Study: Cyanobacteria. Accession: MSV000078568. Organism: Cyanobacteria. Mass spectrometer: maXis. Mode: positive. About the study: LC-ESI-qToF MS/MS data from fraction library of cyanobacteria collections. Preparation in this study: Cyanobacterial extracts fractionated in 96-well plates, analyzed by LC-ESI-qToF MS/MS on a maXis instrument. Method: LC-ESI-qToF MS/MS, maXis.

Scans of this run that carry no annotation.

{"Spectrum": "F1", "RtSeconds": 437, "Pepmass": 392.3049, "msms": {"140.076": 13,"140.921": 16,"150.091": 29,"164.103": 33,"173.090": 14,"190.812": 14,"191.131": 13,"199.042": 14,"206.151": 23,"206.905": 13,"220.167": 38,"221.176": 100,"222.179": 48,"223.132": 17,"236.162": 57,"238.178": 37,"241.182": 15,"250.178": 76,"251.175": 15,"271.089": 13,"290.213": 29,"291.220": 14,"295.974": 13,"298.936": 16,"300.904": 14,"318.105": 17,"346.289": 17,"353.845": 14,"354.237": 27,"359.163": 16,"361.134": 15,"364.881": 15,"365.261": 13,"374.302": 86,"375.304": 41,"390.273": 14}}

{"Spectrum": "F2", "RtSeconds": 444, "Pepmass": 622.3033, "msms": {"108.095": 13,"163.112": 15,"231.134": 13,"233.112": 26,"276.172": 12,"284.869": 12,"339.095": 21,"343.223": 28,"345.207": 27,"346.207": 15,"349.229": 13,"351.688": 13,"385.230": 41,"405.776": 14,"423.147": 44,"425.148": 17,"429.270": 28,"430.253": 14,"457.289": 24,"465.155": 15,"467.174": 13,"488.303": 16,"509.188": 16,"513.316": 100,"514.319": 40,"527.333": 62,"528.354": 19,"539.063": 13,"545.343": 40,"592.264": 13,"593.246": 84,"594.231": 19,"595.243": 16,"607.269": 13,"619.442": 20,"622.306": 23}}

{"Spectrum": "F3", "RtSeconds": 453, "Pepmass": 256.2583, "msms": {"65.083": 71,"102.089": 73,"103.028": 100,"104.051": 76,"123.116": 68,"149.129": 81,"157.098": 69,"165.987": 60,"171.006": 63,"177.191": 77,"179.103": 64,"179.130": 76,"183.919": 58,"183.998": 74,"186.082": 74,"186.188": 85,"193.194": 61,"196.827": 74,"198.952": 76,"205.011": 68,"211.120": 77,"213.925": 66,"215.916": 76,"218.124": 85,"220.225": 74,"229.075": 85,"230.146": 81,"232.001": 64,"235.045": 64,"237.137": 82,"237.186": 74,"239.149": 82,"240.950": 77,"248.149": 74,"254.186": 68,"254.214": 79}}

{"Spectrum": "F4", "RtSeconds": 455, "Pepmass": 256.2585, "msms": {"55.914": 73,"117.092": 53,"121.097": 71,"130.121": 69,"133.094": 53,"136.007": 64,"144.956": 87,"149.976": 81,"151.009": 81,"159.990": 76,"165.093": 73,"167.088": 74,"169.018": 54,"177.061": 89,"177.920": 93,"188.979": 100,"195.921": 66,"197.024": 64,"197.106": 63,"203.935": 73,"205.011": 63,"211.202": 67,"213.085": 93,"213.930": 61,"214.917": 59,"234.944": 74,"235.140": 59,"239.155": 67,"241.144": 69,"243.052": 57,"243.179": 79}}

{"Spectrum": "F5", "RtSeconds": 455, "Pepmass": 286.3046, "msms": {"99.011": 51,"107.960": 43,"137.030": 51,"145.033": 45,"165.019": 38,"173.016": 54,"175.842": 45,"198.907": 42,"235.274": 44,"242.041": 51,"254.951": 43,"266.166": 47,"267.161": 87,"268.292": 35,"269.307": 41,"273.150": 39,"284.293": 63,"284.337": 100}}

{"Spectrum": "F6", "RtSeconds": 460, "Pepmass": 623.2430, "msms": {"149.103": 27,"151.074": 27,"165.101": 31,"179.105": 48,"193.126": 30,"195.181": 27,"197.101": 33,"221.117": 85,"235.125": 27,"249.146": 90,"276.166": 28,"302.169": 29,"305.170": 53,"317.173": 31,"333.199": 28,"344.229": 27,"385.243": 41,"423.146": 42,"424.144": 42,"425.140": 31,"445.249": 34,"451.309": 27,"465.159": 71,"467.158": 34,"513.316": 40,"516.667": 37,"521.223": 31,"524.214": 30,"527.341": 27,"537.202": 45,"538.223": 54,"574.841": 33,"593.241": 100,"594.249": 54,"595.238": 40,"621.242": 27}}

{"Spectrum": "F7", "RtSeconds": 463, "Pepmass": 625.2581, "msms": {"158.974": 22,"177.091": 47,"221.111": 29,"235.134": 34,"249.142": 22,"255.126": 23,"283.162": 22,"294.988": 25,"309.174": 27,"333.203": 28,"341.094": 31,"341.212": 24,"345.200": 23,"385.230": 24,"423.149": 48,"424.152": 23,"425.145": 40,"465.165": 39,"466.159": 23,"467.157": 43,"487.299": 29,"509.180": 38,"512.792": 22,"513.320": 100,"514.321": 50,"523.219": 27,"527.341": 40,"537.237": 27,"545.344": 70,"547.348": 26,"593.249": 47,"595.249": 27,"596.248": 49,"597.248": 29,"609.585": 23,"623.239": 41}}

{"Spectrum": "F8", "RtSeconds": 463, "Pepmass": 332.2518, "msms": {"111.026": 29,"111.074": 30,"121.097": 40,"122.063": 30,"126.053": 39,"133.103": 30,"153.002": 44,"157.100": 39,"159.113": 30,"161.057": 30,"169.083": 35,"171.118": 29,"176.112": 41,"181.083": 39,"181.112": 39,"184.114": 29,"185.136": 39,"186.134": 31,"195.114": 30,"196.068": 27,"196.106": 33,"196.127": 60,"204.154": 28,"212.140": 31,"213.130": 47,"229.146": 35,"230.157": 74,"230.231": 28,"238.180": 31,"254.913": 47,"261.154": 30,"270.250": 45,"300.230": 100,"301.242": 34,"315.258": 30,"317.931": 39}}

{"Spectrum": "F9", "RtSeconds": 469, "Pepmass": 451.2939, "msms": {"105.068": 19,"109.026": 16,"132.090": 17,"139.034": 24,"151.037": 79,"164.077": 44,"167.081": 18,"179.067": 100,"180.066": 15,"196.074": 30,"198.223": 15,"205.020": 19,"205.080": 19,"223.025": 19,"224.230": 17,"233.121": 18,"257.012": 15,"261.216": 26,"262.229": 16,"265.102": 17,"281.092": 16,"310.772": 16,"325.277": 19,"347.253": 24,"348.253": 16,"348.378": 19,"353.267": 18,"354.182": 16,"365.234": 17,"388.194": 17,"417.301": 31,"418.302": 25,"434.299": 26,"441.871": 16,"448.101": 20,"448.350": 19}}

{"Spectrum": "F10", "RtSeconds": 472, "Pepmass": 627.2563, "msms": {"119.085": 6,"138.095": 5,"151.068": 8,"151.087": 4,"221.116": 5,"235.094": 5,"249.144": 14,"254.024": 4,"288.922": 7,"311.113": 5,"319.185": 7,"340.377": 5,"341.085": 5,"356.905": 7,"385.239": 16,"423.148": 6,"424.149": 6,"424.903": 5,"425.144": 7,"427.192": 5,"429.257": 6,"465.160": 8,"467.156": 17,"467.321": 4,"487.295": 5,"513.313": 9,"514.315": 5,"527.329": 6,"528.352": 7,"546.350": 4,"593.243": 6,"595.250": 7,"607.261": 9,"609.258": 5,"624.769": 7,"625.270": 100}}

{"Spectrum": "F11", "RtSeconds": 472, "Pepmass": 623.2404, "msms": {"151.075": 25,"161.138": 31,"177.090": 24,"195.990": 27,"201.168": 26,"215.028": 24,"217.155": 30,"221.132": 26,"259.176": 36,"261.154": 24,"295.043": 33,"301.189": 45,"319.187": 64,"341.079": 34,"357.210": 29,"385.233": 52,"399.215": 26,"407.309": 28,"416.827": 28,"423.149": 25,"425.146": 36,"457.300": 24,"465.155": 38,"467.147": 45,"481.160": 27,"502.924": 28,"513.320": 100,"525.310": 24,"527.338": 24,"554.397": 26,"569.195": 26,"593.240": 80,"594.239": 26,"595.248": 51,"607.248": 63,"608.268": 27}}

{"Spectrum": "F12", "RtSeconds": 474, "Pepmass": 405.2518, "msms": {"163.145": 46,"179.143": 37,"211.109": 41,"222.861": 48,"240.141": 39,"253.118": 40,"255.124": 44,"281.175": 40,"284.275": 57,"292.900": 41,"302.899": 48,"307.192": 100,"317.311": 46,"319.164": 65,"320.064": 49,"321.166": 47,"324.671": 48,"340.106": 37,"350.897": 37,"351.139": 49,"353.744": 44,"356.933": 41,"388.174": 37,"397.333": 41,"402.251": 64,"403.245": 42}}

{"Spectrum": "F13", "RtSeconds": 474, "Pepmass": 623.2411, "msms": {"109.024": 24,"179.105": 36,"182.121": 32,"219.098": 25,"274.138": 26,"280.109": 32,"287.195": 25,"305.172": 38,"319.187": 51,"343.185": 26,"344.229": 27,"358.212": 34,"387.257": 25,"423.148": 45,"425.146": 72,"427.147": 25,"443.135": 26,"457.431": 28,"465.170": 100,"467.161": 41,"468.268": 26,"497.121": 25,"513.315": 36,"525.314": 29,"543.331": 36,"545.339": 31,"559.898": 26,"563.781": 24,"572.572": 25,"593.243": 31,"595.243": 35,"605.260": 32,"605.454": 31,"607.238": 48,"607.297": 26,"621.453": 25}}

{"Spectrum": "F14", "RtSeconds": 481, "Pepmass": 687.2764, "msms": {"133.105": 5,"155.072": 4,"159.120": 4,"163.109": 5,"207.031": 5,"207.097": 4,"214.929": 5,"235.125": 4,"251.114": 4,"252.811": 5,"279.217": 4,"287.138": 4,"294.230": 4,"366.921": 4,"368.238": 5,"375.696": 5,"386.204": 5,"436.715": 5,"462.292": 4,"473.277": 6,"543.319": 4,"545.343": 9,"559.253": 5,"588.758": 5,"590.300": 5,"601.264": 6,"605.227": 4,"605.366": 75,"606.365": 33,"607.249": 5,"607.372": 10,"609.268": 5,"673.379": 5,"684.644": 5,"685.292": 100,"685.369": 11}}

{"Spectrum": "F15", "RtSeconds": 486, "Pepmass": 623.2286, "msms": {"128.957": 9,"148.091": 10,"154.099": 12,"164.082": 12,"165.091": 18,"211.165": 9,"219.097": 13,"226.951": 10,"247.130": 9,"248.139": 9,"279.067": 11,"279.223": 10,"295.306": 10,"319.186": 16,"357.204": 23,"357.798": 9,"367.269": 11,"396.401": 11,"437.276": 10,"439.119": 17,"483.302": 9,"525.319": 17,"526.293": 10,"537.368": 11,"539.502": 10,"541.326": 18,"542.321": 11,"562.279": 10,"574.035": 9,"593.234": 14,"593.273": 10,"594.228": 11,"605.247": 14,"606.239": 15,"607.249": 12,"621.237": 100}}

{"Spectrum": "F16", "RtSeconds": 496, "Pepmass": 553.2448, "msms": {"138.100": 43,"183.210": 33,"183.973": 38,"199.036": 30,"209.017": 32,"210.101": 38,"243.170": 31,"253.103": 100,"254.116": 34,"289.060": 37,"292.215": 33,"315.303": 30,"320.973": 33,"327.200": 38,"346.871": 38,"347.290": 31,"349.266": 33,"383.814": 46,"418.891": 42,"419.176": 46,"427.241": 39,"439.318": 47,"441.306": 31,"449.758": 35,"455.169": 38,"468.233": 34,"468.987": 30,"482.095": 36,"487.287": 42,"515.238": 31,"518.319": 35,"518.985": 49,"524.632": 42,"527.983": 38,"529.993": 34,"551.376": 64}}

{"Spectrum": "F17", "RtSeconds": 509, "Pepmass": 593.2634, "msms": {"122.063": 17,"176.119": 18,"199.152": 19,"217.040": 19,"263.116": 16,"310.210": 15,"325.234": 15,"378.761": 16,"389.893": 16,"427.896": 20,"433.225": 16,"444.061": 25,"447.228": 27,"451.093": 16,"461.237": 28,"464.181": 16,"472.161": 18,"475.245": 15,"485.799": 17,"492.256": 24,"505.215": 27,"505.472": 15,"506.224": 16,"519.242": 16,"533.252": 100,"546.691": 15,"547.771": 19,"555.860": 16,"561.236": 17,"561.963": 16,"565.308": 16,"575.280": 16,"576.593": 15,"577.580": 24,"590.420": 15,"591.363": 18}}

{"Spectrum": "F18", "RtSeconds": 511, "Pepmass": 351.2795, "msms": {"109.101": 41,"133.176": 61,"163.929": 40,"169.049": 41,"216.917": 46,"230.910": 40,"243.253": 62,"249.181": 65,"250.172": 53,"251.085": 43,"257.120": 58,"268.075": 52,"270.915": 46,"273.159": 83,"280.158": 39,"280.979": 49,"286.962": 47,"289.252": 63,"293.281": 41,"305.155": 41,"307.210": 43,"311.295": 54,"313.206": 100,"313.287": 61,"315.300": 43,"315.929": 55,"325.172": 50,"329.168": 41,"329.208": 41,"331.224": 54,"331.270": 51,"333.280": 46,"334.731": 44,"348.177": 40,"349.123": 52,"349.178": 72}}

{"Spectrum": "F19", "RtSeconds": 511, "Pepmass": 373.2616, "msms": {"100.115": 7,"184.122": 8,"201.880": 7,"215.133": 10,"221.891": 7,"243.108": 7,"263.129": 10,"269.100": 9,"273.146": 9,"278.034": 11,"288.911": 7,"294.205": 8,"295.195": 18,"311.185": 11,"314.381": 11,"315.049": 8,"321.365": 10,"323.133": 7,"335.693": 8,"344.170": 8,"355.209": 8,"371.257": 11,"373.266": 100}}

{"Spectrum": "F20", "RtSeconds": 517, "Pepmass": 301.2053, "msms": {"60.003": 10,"95.090": 15,"104.077": 10,"136.116": 13,"145.122": 11,"151.151": 13,"154.139": 12,"163.112": 10,"166.166": 10,"171.170": 9,"182.169": 12,"184.889": 10,"189.157": 9,"205.079": 11,"212.012": 11,"239.233": 11,"240.242": 23,"257.011": 9,"257.161": 11,"257.247": 54,"258.120": 11,"258.250": 100,"259.252": 25,"268.297": 9,"276.265": 17,"279.163": 10,"283.269": 11,"290.730": 15,"296.223": 16,"299.063": 10}}

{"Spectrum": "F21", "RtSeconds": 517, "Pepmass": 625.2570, "msms": {"121.069": 22,"124.105": 22,"127.112": 21,"132.094": 21,"179.105": 27,"191.102": 28,"193.165": 23,"197.119": 20,"205.125": 24,"232.137": 20,"233.087": 20,"255.173": 22,"261.144": 39,"301.178": 20,"303.155": 44,"313.200": 20,"332.231": 20,"373.288": 23,"383.100": 30,"385.237": 51,"387.215": 20,"423.149": 23,"426.152": 21,"429.249": 28,"469.280": 21,"471.512": 25,"485.167": 20,"513.316": 100,"514.326": 66,"527.330": 27,"528.333": 24,"580.039": 22,"593.241": 52,"594.250": 34,"595.242": 52,"596.224": 30}}

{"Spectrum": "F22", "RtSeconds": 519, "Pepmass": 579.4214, "msms": {"56.959": 8,"156.119": 6,"178.122": 6,"182.147": 7,"193.020": 6,"210.999": 7,"227.172": 6,"239.235": 6,"256.740": 8,"268.274": 8,"286.278": 7,"294.124": 7,"295.196": 6,"301.211": 100,"302.213": 27,"303.219": 12,"319.221": 11,"335.245": 6,"337.311": 7,"380.301": 7,"383.280": 6,"436.302": 6,"461.278": 6,"464.301": 8,"465.142": 6,"477.361": 6,"511.378": 6,"515.016": 7,"519.312": 7,"533.339": 6,"546.454": 6,"558.401": 6,"560.421": 8,"561.345": 7,"565.242": 6,"576.321": 6}}

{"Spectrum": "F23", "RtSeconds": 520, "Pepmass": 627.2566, "msms": {"135.078": 6,"140.114": 5,"149.059": 5,"167.103": 6,"177.090": 9,"179.103": 5,"220.148": 5,"221.116": 8,"246.158": 5,"249.146": 9,"301.173": 5,"303.153": 9,"313.220": 7,"319.171": 6,"331.219": 5,"333.203": 7,"345.199": 7,"361.198": 7,"373.269": 6,"385.240": 14,"391.214": 7,"425.152": 9,"429.261": 5,"445.143": 5,"475.310": 5,"509.192": 7,"513.316": 36,"514.323": 7,"527.342": 11,"593.253": 14,"594.243": 6,"595.249": 20,"608.255": 7,"624.242": 6,"625.267": 100,"625.432": 10}}

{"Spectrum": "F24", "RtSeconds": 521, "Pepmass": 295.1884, "msms": {"103.082": 8,"109.101": 8,"113.913": 10,"123.116": 8,"131.128": 7,"137.132": 6,"139.006": 9,"142.123": 9,"160.134": 6,"167.176": 6,"187.151": 6,"195.186": 7,"212.081": 7,"214.917": 6,"215.118": 7,"218.774": 8,"219.103": 6,"221.227": 6,"224.140": 8,"228.226": 6,"239.233": 13,"257.248": 100,"258.263": 8,"268.085": 7,"275.259": 24,"275.990": 9,"276.281": 6,"290.296": 7,"293.138": 6,"293.185": 6,"293.216": 8,"293.245": 19}}

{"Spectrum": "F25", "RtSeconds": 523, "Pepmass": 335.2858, "msms": {"123.116": 7,"145.016": 7,"157.083": 8,"178.161": 7,"211.207": 7,"226.195": 7,"229.756": 8,"230.106": 8,"239.239": 7,"257.247": 41,"258.253": 8,"269.145": 8,"273.157": 8,"275.055": 7,"276.222": 8,"276.716": 15,"278.239": 8,"285.224": 19,"285.319": 8,"290.045": 9,"294.230": 46,"294.280": 8,"294.328": 15,"294.738": 15,"295.193": 58,"299.184": 8,"301.954": 8,"303.234": 33,"303.735": 7,"304.248": 8,"312.250": 9,"313.205": 29,"315.214": 7,"331.215": 19,"333.111": 7,"335.290": 100}}

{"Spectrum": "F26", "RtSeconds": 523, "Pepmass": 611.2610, "msms": {"132.986": 6,"174.996": 9,"176.994": 6,"188.946": 11,"201.159": 7,"221.156": 6,"235.176": 6,"249.156": 9,"260.973": 9,"278.209": 9,"285.137": 9,"287.832": 9,"299.162": 13,"301.208": 14,"302.248": 8,"303.883": 7,"313.214": 8,"339.214": 7,"354.243": 10,"355.212": 10,"377.967": 8,"381.240": 7,"434.300": 7,"477.247": 7,"480.396": 7,"529.351": 17,"530.344": 10,"531.349": 7,"547.067": 8,"551.424": 8,"570.900": 7,"583.231": 10,"592.427": 7,"608.576": 8,"609.273": 100,"609.736": 7}}

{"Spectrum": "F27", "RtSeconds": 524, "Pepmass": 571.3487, "msms": {"109.105": 9,"120.004": 10,"155.106": 9,"159.117": 10,"171.121": 9,"173.020": 16,"186.101": 10,"187.033": 9,"210.118": 9,"228.274": 9,"234.987": 9,"239.016": 9,"240.242": 9,"243.101": 9,"259.076": 9,"277.286": 9,"278.183": 11,"305.200": 9,"329.222": 10,"333.265": 10,"338.221": 13,"343.214": 11,"393.272": 11,"396.317": 13,"416.363": 11,"429.258": 26,"430.273": 10,"430.819": 11,"453.285": 9,"511.251": 11,"511.339": 100,"512.344": 40,"512.413": 9,"513.342": 14,"523.297": 22,"552.508": 10}}

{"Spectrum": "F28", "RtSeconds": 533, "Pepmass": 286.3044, "msms": {"110.053": 10,"116.030": 13,"123.021": 12,"153.024": 9,"154.965": 10,"155.007": 10,"166.997": 10,"170.159": 9,"172.120": 12,"181.018": 14,"182.997": 9,"183.143": 11,"191.111": 11,"196.119": 10,"199.039": 11,"211.148": 9,"214.048": 10,"220.934": 10,"225.158": 9,"236.148": 10,"241.172": 13,"245.143": 9,"246.162": 10,"253.041": 11,"255.072": 11,"255.134": 9,"261.144": 11,"266.179": 10,"267.175": 18,"268.178": 20,"273.190": 9,"273.720": 10,"275.148": 12,"282.281": 10,"284.293": 100}}

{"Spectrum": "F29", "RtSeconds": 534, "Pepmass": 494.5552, "msms": {"51.997": 30,"155.875": 33,"163.075": 38,"170.996": 42,"191.108": 32,"215.048": 33,"225.161": 33,"226.950": 55,"242.091": 30,"243.291": 38,"247.118": 34,"249.152": 38,"259.051": 31,"259.189": 30,"272.148": 39,"277.251": 47,"288.917": 55,"304.123": 35,"311.192": 30,"316.138": 33,"356.910": 35,"362.807": 33,"424.907": 41,"441.849": 34,"445.374": 43,"450.306": 48,"451.318": 98,"452.322": 100,"453.305": 33,"457.800": 34,"464.790": 31,"469.371": 37,"477.282": 33,"479.341": 39,"487.792": 35,"492.560": 56}}

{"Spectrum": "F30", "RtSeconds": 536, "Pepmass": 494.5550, "msms": {"140.989": 46,"162.987": 43,"175.992": 45,"193.059": 38,"202.106": 59,"209.852": 51,"226.955": 41,"238.945": 40,"249.115": 41,"263.798": 41,"271.043": 53,"271.334": 55,"288.920": 68,"292.855": 56,"292.882": 46,"292.910": 41,"294.940": 40,"295.802": 43,"313.221": 50,"326.847": 44,"368.188": 38,"375.175": 46,"379.292": 41,"381.299": 76,"382.301": 66,"417.006": 50,"431.171": 47,"437.206": 45,"450.319": 42,"451.322": 100,"452.325": 75,"460.795": 51,"462.840": 85,"469.349": 40,"470.340": 42,"471.802": 40}}

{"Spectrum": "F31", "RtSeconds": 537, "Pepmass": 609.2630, "msms": {"141.093": 38,"149.076": 60,"164.990": 36,"174.996": 42,"181.949": 34,"193.122": 41,"194.081": 36,"217.155": 36,"249.109": 46,"260.976": 35,"271.010": 57,"272.953": 41,"299.204": 43,"320.195": 37,"327.214": 54,"342.138": 42,"395.058": 41,"397.709": 64,"417.237": 33,"429.255": 43,"439.292": 37,"473.112": 37,"495.351": 33,"502.817": 33,"509.282": 45,"518.948": 44,"525.826": 39,"527.340": 34,"529.353": 100,"530.344": 95,"543.169": 37,"577.229": 39,"578.870": 44,"605.518": 38,"607.269": 61,"607.487": 39}}

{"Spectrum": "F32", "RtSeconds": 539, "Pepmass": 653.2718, "msms": {"97.025": 9,"147.121": 10,"155.027": 8,"158.967": 7,"175.151": 12,"176.148": 9,"205.022": 8,"207.102": 10,"213.158": 8,"220.180": 8,"226.957": 7,"241.125": 8,"264.881": 7,"276.155": 7,"293.216": 9,"294.940": 7,"315.232": 9,"378.199": 8,"417.282": 9,"427.282": 14,"428.262": 8,"460.329": 10,"476.347": 8,"481.247": 9,"486.338": 10,"511.340": 100,"512.340": 40,"513.233": 8,"513.350": 17,"571.361": 12,"572.375": 18,"593.249": 14,"632.598": 9,"635.289": 8,"650.453": 8,"651.286": 61}}

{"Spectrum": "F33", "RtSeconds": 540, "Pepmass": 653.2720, "msms": {"127.112": 9,"149.093": 7,"151.070": 7,"151.104": 8,"158.977": 8,"162.104": 8,"164.082": 8,"166.135": 7,"179.111": 8,"185.011": 8,"226.957": 9,"240.082": 9,"334.243": 9,"379.195": 8,"427.279": 15,"448.241": 9,"453.331": 11,"463.220": 8,"511.337": 75,"512.341": 49,"513.345": 10,"549.276": 8,"549.330": 8,"566.117": 7,"571.362": 61,"572.359": 27,"574.372": 12,"590.512": 7,"609.151": 7,"613.640": 8,"639.510": 7,"649.053": 9,"650.255": 7,"650.408": 8,"651.284": 100,"651.443": 9}}

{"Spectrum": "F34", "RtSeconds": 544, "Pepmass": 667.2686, "msms": {"135.113": 3,"147.116": 5,"153.093": 4,"163.111": 5,"165.124": 6,"173.134": 4,"174.133": 3,"175.112": 3,"191.142": 5,"207.140": 3,"215.139": 5,"224.027": 4,"248.174": 3,"249.196": 4,"259.173": 3,"263.161": 5,"268.085": 3,"285.148": 3,"319.224": 4,"327.207": 4,"371.261": 5,"429.257": 9,"444.271": 5,"473.284": 17,"527.335": 100,"528.232": 3,"528.339": 22,"530.352": 3,"556.207": 3,"587.355": 57,"588.357": 32,"589.363": 8,"590.362": 3,"607.257": 5,"608.260": 8,"609.260": 4}}

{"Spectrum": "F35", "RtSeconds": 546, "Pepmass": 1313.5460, "msms": {"587.354": 10,"588.358": 6,"667.282": 100,"668.283": 33,"669.279": 100,"670.283": 44,"671.284": 9}}

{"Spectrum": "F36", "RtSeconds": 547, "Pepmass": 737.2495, "msms": {"127.072": 10,"236.842": 12,"298.908": 9,"313.232": 8,"318.979": 8,"376.263": 9,"390.125": 9,"399.899": 9,"413.032": 9,"416.226": 11,"427.846": 9,"444.858": 9,"468.323": 9,"472.221": 9,"473.291": 9,"524.599": 9,"527.335": 42,"528.337": 8,"536.878": 8,"560.420": 10,"567.339": 10,"587.355": 48,"588.357": 12,"589.375": 10,"607.227": 8,"607.271": 9,"609.270": 12,"631.217": 9,"651.464": 9,"667.279": 75,"668.284": 38,"669.279": 100,"669.453": 8,"670.282": 45,"671.284": 12,"735.472": 12}}

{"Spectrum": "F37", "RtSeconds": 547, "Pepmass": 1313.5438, "msms": {"587.358": 10,"588.357": 5,"667.282": 68,"668.286": 41,"669.279": 100,"669.367": 5,"670.283": 29,"671.287": 11}}

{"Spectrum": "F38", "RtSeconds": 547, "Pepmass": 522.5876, "msms": {"117.072": 66,"149.049": 88,"154.997": 71,"157.076": 78,"207.896": 62,"227.049": 100,"263.843": 62,"270.312": 60,"271.328": 72,"273.140": 60,"303.090": 79,"324.190": 84,"326.103": 71,"326.732": 90,"343.115": 79,"347.174": 69,"380.215": 60,"389.198": 67,"393.857": 62,"408.406": 74,"446.383": 60,"449.488": 88,"451.304": 64,"453.340": 60,"457.077": 81,"459.459": 62,"483.249": 76,"492.286": 71,"499.155": 74,"510.667": 74,"520.378": 66,"520.559": 71}}

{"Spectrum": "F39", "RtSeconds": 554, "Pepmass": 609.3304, "msms": {"141.032": 31,"158.960": 35,"163.119": 33,"193.153": 44,"225.128": 31,"265.270": 40,"294.933": 31,"331.357": 31,"341.002": 33,"403.246": 34,"404.922": 32,"405.821": 36,"421.242": 78,"435.276": 32,"445.294": 35,"461.000": 38,"461.244": 35,"472.900": 31,"478.169": 33,"494.271": 36,"507.275": 49,"510.792": 38,"522.296": 69,"529.348": 97,"530.351": 87,"547.291": 35,"565.601": 34,"576.880": 41,"580.330": 55,"581.303": 83,"582.298": 32,"583.010": 39,"606.389": 31,"606.879": 39,"607.254": 100,"607.408": 72}}

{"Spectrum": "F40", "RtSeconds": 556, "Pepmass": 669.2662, "msms": {"63.965": 8,"135.078": 6,"158.970": 8,"164.120": 6,"226.947": 7,"233.124": 7,"237.145": 7,"275.124": 7,"288.928": 6,"319.221": 8,"362.926": 9,"371.108": 6,"425.302": 8,"430.920": 8,"441.113": 7,"473.284": 12,"511.338": 10,"512.352": 10,"527.334": 56,"528.334": 32,"529.330": 8,"546.007": 6,"556.813": 7,"587.356": 66,"588.354": 19,"589.354": 10,"591.259": 12,"592.278": 8,"593.261": 10,"608.270": 7,"611.239": 6,"633.185": 7,"662.573": 7,"665.874": 8,"667.280": 100,"667.456": 7}}
